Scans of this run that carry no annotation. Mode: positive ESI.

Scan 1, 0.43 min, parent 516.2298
|#|m/z|Height|
|:-:|:-:|:-:|
|1|81.0338|1|
|2|86.0966|7|
|3|88.0394|2|
|4|112.0506|1|
|5|131.0578|4|
|6|132.1020|3|
|7|137.0459|80|
|8|138.0500|4|
|9|144.1020|1|
|10|154.0499|1|
|11|164.1076|1|
|12|182.1178|5|
|13|190.0716|2|
|14|200.1283|43|
|15|201.1317|5|
|16|210.1128|2|
|17|218.1390|20|
|18|219.1430|2|
|19|228.1233|28|
|20|229.1270|3|
|21|246.1338|100|
|22|247.1370|12|
|23|264.1442|27|
|24|265.1472|3|

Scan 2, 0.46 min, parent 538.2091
|#|m/z|Height|
|:-:|:-:|:-:|
|1|70.0654|2|
|2|84.0446|2|
|3|108.0446|1|
|4|109.0284|2|
|5|116.0705|3|
|6|126.0551|11|
|7|129.1020|3|
|8|137.0461|5|
|9|138.0552|10|
|10|144.0656|2|
|11|150.0558|3|
|12|153.0410|2|
|13|159.0280|100|
|14|160.0322|5|
|15|168.0659|6|
|16|169.1336|1|
|17|171.0509|2|
|18|171.1130|3|
|19|186.0764|3|
|20|196.0946|7|
|21|204.0871|6|
|22|210.0763|2|
|23|246.1348|3|
|24|275.0749|27|
|25|276.0772|3|
|26|286.1258|37|
|27|286.1718|3|
|28|287.1302|4|
|29|318.1196|2|

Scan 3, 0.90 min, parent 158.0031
|#|m/z|Height|
|:-:|:-:|:-:|
|1|55.9350|33|
|2|56.9653|2|
|3|69.0703|3|
|4|70.9583|3|
|5|71.0497|3|
|6|72.0812|2|
|7|72.9375|6|
|8|73.9454|2|
|9|78.9974|8|
|10|83.0858|2|
|11|86.0967|2|
|12|88.9686|10|
|13|89.9401|2|
|14|90.9478|9|
|15|93.0701|2|
|16|95.0858|3|
|17|97.0078|33|
|18|97.0650|10|
|19|99.0442|11|
|20|106.9921|54|
|21|107.9506|8|
|22|111.9686|5|
|23|112.0758|6|
|24|113.0597|3|
|25|113.9639|2|
|26|114.9719|3|
|27|115.9641|3|
|28|125.0027|100|
|29|125.9612|10|
|30|128.9509|48|
|31|135.9456|23|
|32|139.0757|2|
|33|141.0186|2|
|34|146.9616|24|
|35|148.0188|2|
|36|153.9562|13|

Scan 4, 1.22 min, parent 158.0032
|#|m/z|Height|
|:-:|:-:|:-:|
|1|55.0548|2|
|2|55.9350|29|
|3|56.9654|2|
|4|69.0703|3|
|5|70.9582|3|
|6|72.9376|5|
|7|73.9455|3|
|8|78.9974|8|
|9|83.0495|3|
|10|88.9687|8|
|11|89.9400|2|
|12|90.9478|8|
|13|95.0492|2|
|14|95.0857|5|
|15|97.0078|33|
|16|97.0649|5|
|17|106.9921|53|
|18|107.9506|8|
|19|111.9684|5|
|20|112.0758|5|
|21|112.1122|4|
|22|113.0599|2|
|23|114.9718|3|
|24|115.9643|2|
|25|117.9349|2|
|26|117.9597|2|
|27|125.0027|100|
|28|125.9613|10|
|29|128.9509|44|
|30|129.9790|2|
|31|135.9456|20|
|32|141.0182|2|
|33|146.9615|25|
|34|148.0186|2|
|35|153.9562|13|
|36|158.0033|3|

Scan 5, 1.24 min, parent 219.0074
|#|m/z|Height|
|:-:|:-:|:-:|
|1|56.9654|11|
|2|67.0549|2|
|3|74.0603|3|
|4|84.0811|3|
|5|86.0966|3|
|6|87.0441|8|
|7|97.0651|3|
|8|113.9638|9|
|9|119.0162|4|
|10|119.0852|2|
|11|120.0813|2|
|12|133.9918|3|
|13|137.0598|14|
|14|149.0125|3|
|15|152.0017|17|
|16|165.0908|7|
|17|167.0501|3|
|18|170.0125|5|
|19|172.1328|3|
|20|172.9523|13|
|21|175.9828|5|
|22|176.1185|3|
|23|176.9345|2|
|24|177.0343|5|
|25|177.9809|4|
|26|183.0651|3|
|27|190.9530|3|
|28|193.9934|3|
|29|194.9438|20|
|30|195.0450|8|
|31|195.9917|42|
|32|196.9398|4|
|33|200.1287|4|
|34|214.0027|100|
|35|215.0056|4|

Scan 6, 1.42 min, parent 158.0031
|#|m/z|Height|
|:-:|:-:|:-:|
|1|55.0549|2|
|2|55.9350|29|
|3|56.9653|3|
|4|69.0704|3|
|5|70.0656|2|
|6|70.9583|2|
|7|72.9375|4|
|8|73.9454|3|
|9|78.9974|9|
|10|84.0810|3|
|11|88.9687|9|
|12|89.9398|2|
|13|90.9478|7|
|14|95.0858|3|
|15|97.0078|33|
|16|97.0650|3|
|17|98.0602|1|
|18|105.9349|2|
|19|106.9921|53|
|20|107.9507|6|
|21|111.9687|3|
|22|112.0759|4|
|23|114.9718|3|
|24|115.9640|2|
|25|125.0027|100|
|26|125.9612|8|
|27|126.9557|2|
|28|128.9509|44|
|29|130.0082|2|
|30|135.9456|22|
|31|139.0753|2|
|32|141.0182|2|
|33|146.9615|23|
|34|148.0189|2|
|35|153.9561|11|
|36|158.0032|4|

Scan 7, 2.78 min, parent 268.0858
|#|m/z|Height|
|:-:|:-:|:-:|
|1|73.0288|2|
|2|81.0702|5|
|3|83.0857|2|
|4|84.0812|2|
|5|93.0701|2|
|6|95.0858|4|
|7|97.1014|2|
|8|105.0699|1|
|9|107.0492|2|
|10|107.0855|4|
|11|109.0653|1|
|12|109.1012|2|
|13|123.0801|1|
|14|125.0962|2|
|15|135.0804|2|
|16|136.0618|4|
|17|137.0594|6|
|18|147.0812|2|
|19|149.0965|1|
|20|151.0757|2|
|21|161.0961|1|
|22|165.0913|5|
|23|171.0331|5|
|24|187.1124|1|
|25|189.0435|4|
|26|193.0863|8|
|27|195.1496|1|
|28|209.0490|8|
|29|227.0595|42|
|30|228.0629|5|
|31|245.0699|100|
|32|246.0728|10|
|33|251.1646|2|
|34|263.0804|50|
|35|264.0838|6|
|36|268.0865|2|

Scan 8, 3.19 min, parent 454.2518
|#|m/z|Height|
|:-:|:-:|:-:|
|1|67.0547|2|
|2|69.0702|1|
|3|70.0655|4|
|4|72.0812|1|
|5|81.0702|5|
|6|82.0654|2|
|7|84.0810|29|
|8|86.0967|2|
|9|93.0700|2|
|10|95.0854|2|
|11|107.0857|1|
|12|110.0715|12|
|13|111.0749|4|
|14|121.1012|2|
|15|124.0160|2|
|16|128.0708|7|
|17|130.0863|2|
|18|133.1013|2|
|19|135.1175|2|
|20|137.0963|2|
|21|142.0267|100|
|22|149.1324|2|
|23|156.0769|10|
|24|157.0813|2|
|25|161.1338|1|
|26|163.1129|2|
|27|173.1328|2|
|28|215.1410|2|
|29|241.1954|1|
|30|271.0574|1|
|31|277.2158|10|
|32|295.2268|3|
|33|418.2319|2|
|34|435.2874|12|
|35|436.2856|4|
|36|437.3016|5|

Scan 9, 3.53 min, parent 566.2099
|#|m/z|Height|
|:-:|:-:|:-:|
|1|72.0812|2|
|2|79.0216|2|
|3|86.0966|4|
|4|87.9948|2|
|5|107.0859|3|
|6|110.0716|3|
|7|116.0706|2|
|8|123.0803|3|
|9|125.0961|2|
|10|145.1010|3|
|11|159.1177|3|
|12|163.1120|2|
|13|165.8169|2|
|14|172.9433|5|
|15|213.1653|2|
|16|289.1815|2|
|17|367.7001|2|
|18|397.3104|3|
|19|409.2069|13|
|20|410.2078|4|
|21|415.3202|11|
|22|416.3262|2|
|23|427.2162|100|
|24|427.8479|2|
|25|428.2188|26|
|26|432.3128|2|
|27|433.3333|11|
|28|445.2266|87|
|29|446.2325|25|
|30|463.2346|4|
|31|507.1762|3|
|32|525.1826|32|
|33|526.1866|16|
|34|543.1943|38|
|35|544.1973|15|

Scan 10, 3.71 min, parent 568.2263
|#|m/z|Height|
|:-:|:-:|:-:|
|1|79.0216|5|
|2|81.0703|1|
|3|119.0858|1|
|4|133.1015|1|
|5|172.9434|1|
|6|213.1639|1|
|7|355.2649|1|
|8|393.2105|30|
|9|393.2622|1|
|10|394.2142|8|
|11|409.2065|1|
|12|411.2214|72|
|13|412.2246|17|
|14|429.2318|52|
|15|430.2350|15|
|16|447.2424|44|
|17|448.2466|11|
|18|465.2533|7|
|19|470.2606|1|
|20|491.1783|7|
|21|509.1880|14|
|22|510.1914|3|
|23|527.1992|100|
|24|528.2027|27|
|25|545.2090|25|
|26|546.2139|6|
|27|568.2283|1|

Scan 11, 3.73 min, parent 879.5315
|#|m/z|Height|
|:-:|:-:|:-:|
|1|81.0701|2|
|2|95.0857|2|
|3|105.0700|2|
|4|107.0857|3|
|5|109.1009|1|
|6|119.0859|2|
|7|121.1009|2|
|8|131.0854|2|
|9|133.1014|2|
|10|145.1013|3|
|11|147.1163|2|
|12|159.1176|3|
|13|161.1325|1|
|14|175.1479|1|
|15|177.0548|2|
|16|185.1326|2|
|17|199.1483|3|
|18|201.1637|2|
|19|209.1328|2|
|20|211.1478|1|
|21|213.1644|6|
|22|215.1801|2|
|23|227.1446|2|
|24|227.1793|3|
|25|241.1954|4|
|26|245.1533|3|
|27|247.1682|2|
|28|259.1693|2|
|29|261.1852|2|
|30|313.2146|2|
|31|319.2430|3|
|32|337.2529|4|
|33|355.2640|100|
|34|356.2673|21|
|35|373.2745|61|
|36|374.2779|13|

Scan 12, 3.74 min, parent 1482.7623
|#|m/z|Height|
|:-:|:-:|:-:|
|1|81.9165|1|
|2|159.1172|2|
|3|176.8592|2|
|4|213.1638|3|
|5|296.7463|2|
|6|313.2188|6|
|7|319.2402|2|
|8|337.2530|3|
|9|355.2643|100|
|10|356.2672|15|
|11|373.2747|86|
|12|374.2766|17|
|13|391.2855|2|
|14|408.3123|16|
|15|409.3096|2|
|16|426.3205|2|
|17|485.5364|2|
|18|506.2795|2|
|19|833.5440|2|
|20|986.0726|2|

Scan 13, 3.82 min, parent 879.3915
|#|m/z|Height|
|:-:|:-:|:-:|
|1|56.0523|1|
|2|58.9752|1|
|3|70.0656|3|
|4|72.0812|8|
|5|84.0810|2|
|6|86.0966|2|
|7|89.1074|2|
|8|97.1062|1|
|9|98.0602|2|
|10|115.0865|3|
|11|145.0285|15|
|12|172.0232|1|
|13|177.0549|100|
|14|178.0581|8|
|15|188.2158|2|
|16|255.7835|2|
|17|265.1546|16|
|18|266.1570|3|
|19|270.1322|1|
|20|291.1335|16|
|21|293.0828|2|
|22|307.0966|8|
|23|308.1009|2|
|24|325.1065|10|
|25|351.0872|19|
|26|376.8975|2|
|27|405.2096|2|
|28|439.1857|8|
|29|533.5581|2|

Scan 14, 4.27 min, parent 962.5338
|#|m/z|Height|
|:-:|:-:|:-:|
|1|81.0702|1|
|2|86.0963|2|
|3|135.1167|2|
|4|149.0964|2|
|5|149.1326|3|
|6|161.1327|3|
|7|166.1778|1|
|8|175.1483|7|
|9|181.1228|5|
|10|187.1484|2|
|11|189.1641|6|
|12|195.1376|6|
|13|201.1644|3|
|14|203.1818|2|
|15|207.9194|2|
|16|211.1480|2|
|17|215.1790|5|
|18|243.2118|2|
|19|247.1700|2|
|20|288.8611|2|
|21|339.2690|11|
|22|357.2795|100|
|23|358.2826|25|
|24|375.2899|10|
|25|376.2935|2|
|26|392.3167|27|
|27|393.3214|8|
|28|398.6693|2|
|29|427.3188|2|
|30|473.3263|13|
|31|474.3278|2|
|32|509.5479|2|
|33|517.9305|2|
|34|736.6440|2|
|35|912.8516|2|

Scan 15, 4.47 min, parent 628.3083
|#|m/z|Height|
|:-:|:-:|:-:|
|1|67.9883|47|
|2|81.0705|72|
|3|108.0887|52|
|4|140.0685|100|
|5|312.2662|59|
|6|439.1296|60|
|7|450.7040|59|
|8|605.3001|97|

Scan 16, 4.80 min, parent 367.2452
|#|m/z|Height|
|:-:|:-:|:-:|
|1|56.9786|2|
|2|57.0340|2|
|3|57.0701|2|
|4|59.0497|4|
|5|69.0705|3|
|6|70.0654|2|
|7|81.0704|4|
|8|83.0853|2|
|9|89.0600|2|
|10|90.9768|2|
|11|107.0855|2|
|12|109.1012|2|
|13|121.1010|2|
|14|133.0860|2|
|15|188.1312|2|
|16|218.1522|2|
|17|367.2458|100|

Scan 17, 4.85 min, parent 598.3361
|#|m/z|Height|
|:-:|:-:|:-:|
|1|81.0703|1|
|2|95.0857|2|
|3|107.0858|1|
|4|119.0859|2|
|5|133.1017|1|
|6|145.1015|2|
|7|146.0602|4|
|8|158.0448|3|
|9|159.1184|2|
|10|162.0552|98|
|11|163.0587|7|
|12|190.0501|42|
|13|191.0538|4|
|14|199.1486|1|
|15|208.0607|100|
|16|209.0644|8|
|17|227.1431|1|
|18|319.2428|1|
|19|355.2639|26|
|20|356.2666|7|
|21|447.3472|1|

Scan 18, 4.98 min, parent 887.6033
|#|m/z|Height|
|:-:|:-:|:-:|
|1|413.2670|9|
|2|414.2696|10|
|3|415.2811|10|
|4|495.3084|100|
|5|496.3119|28|

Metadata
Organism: Mus musculus
MS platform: Q Exactive
Preparation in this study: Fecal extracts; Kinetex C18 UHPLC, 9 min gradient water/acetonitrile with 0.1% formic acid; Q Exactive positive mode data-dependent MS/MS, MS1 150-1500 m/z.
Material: feces
Strain: C57BL/6N
Method: C18 UHPLC, Q Exactive, positive mode
Project: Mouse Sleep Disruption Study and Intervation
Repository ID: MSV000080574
